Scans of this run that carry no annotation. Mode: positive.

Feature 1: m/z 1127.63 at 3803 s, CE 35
strong (>30%): 752.804 1095.061
medium (5-30%): 517.847

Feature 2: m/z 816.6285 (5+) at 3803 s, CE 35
strong (>30%): 1906.250 1952.679 1957.593 1978.889
medium (5-30%): 750.838 754.873 762.479 771.182 880.579 897.851 926.713 938.552 1173.762 1918.948 1927.923 1938.534 1946.354 1992.481

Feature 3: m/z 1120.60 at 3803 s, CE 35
strong (>30%): 927.408 1104.734
medium (5-30%): 952.062 1064.506

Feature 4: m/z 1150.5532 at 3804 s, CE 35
strong (>30%): 825.370 843.514
medium (5-30%): 444.363 1091.213 1132.286
weak (<5%): 483.473 571.488 606.395 704.354 783.641 1021.857

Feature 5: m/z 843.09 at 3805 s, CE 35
strong (>30%): 406.859 488.254 538.083 825.302
medium (5-30%): 453.177 476.098 494.447 562.370 604.483 650.489 655.201 707.164 723.468 753.416 769.188 796.465 798.823 807.458

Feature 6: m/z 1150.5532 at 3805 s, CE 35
strong (>30%): 843.449 844.504
medium (5-30%): 444.256 589.031 606.382 624.638 825.359 826.571 931.348 1101.798 1130.406 1132.344 1133.191 1133.824
weak (<5%): 470.995 751.471 888.622 913.359

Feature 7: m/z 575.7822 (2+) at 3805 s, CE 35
strong (>30%): 463.425 496.875 557.717 642.594 939.494
medium (5-30%): 256.104 307.169 353.218 392.422 413.189 441.024 462.477 484.991 513.408 517.394 539.423 547.377 843.599

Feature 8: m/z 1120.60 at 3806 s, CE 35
strong (>30%): 679.262 882.256 901.682 1020.127 1106.207
medium (5-30%): 728.413 765.375 890.228 988.555 1066.412

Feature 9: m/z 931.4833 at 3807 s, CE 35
strong (>30%): 264.180 606.488 615.576 618.409 624.493 734.327 913.690
medium (5-30%): 373.028 406.203 596.648 671.667 675.317 851.548 860.546 875.249 912.500

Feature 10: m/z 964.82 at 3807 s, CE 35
strong (>30%): 356.678 587.351 740.584 781.785 866.501 875.157 928.978
medium (5-30%): 450.134 686.974 705.550 909.643 932.567

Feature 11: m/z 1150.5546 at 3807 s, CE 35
strong (>30%): 843.462 844.338
medium (5-30%): 408.298 427.506 444.702 624.437 663.281 825.234 826.393 844.958 883.929 914.577 932.719 1132.580 1133.501
weak (<5%): 409.275 606.727 860.176

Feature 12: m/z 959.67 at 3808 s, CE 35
strong (>30%): 566.826 630.652 698.564 720.818 721.628 915.056 931.322
medium (5-30%): 642.509 879.088 913.927 916.507

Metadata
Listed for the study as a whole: food metagenome, blank sample
Instrument: LTQ-FT (Thermo Fisher Scientific)
Sample: food: Pork sausage Vienna; organism: food metagenome
Study: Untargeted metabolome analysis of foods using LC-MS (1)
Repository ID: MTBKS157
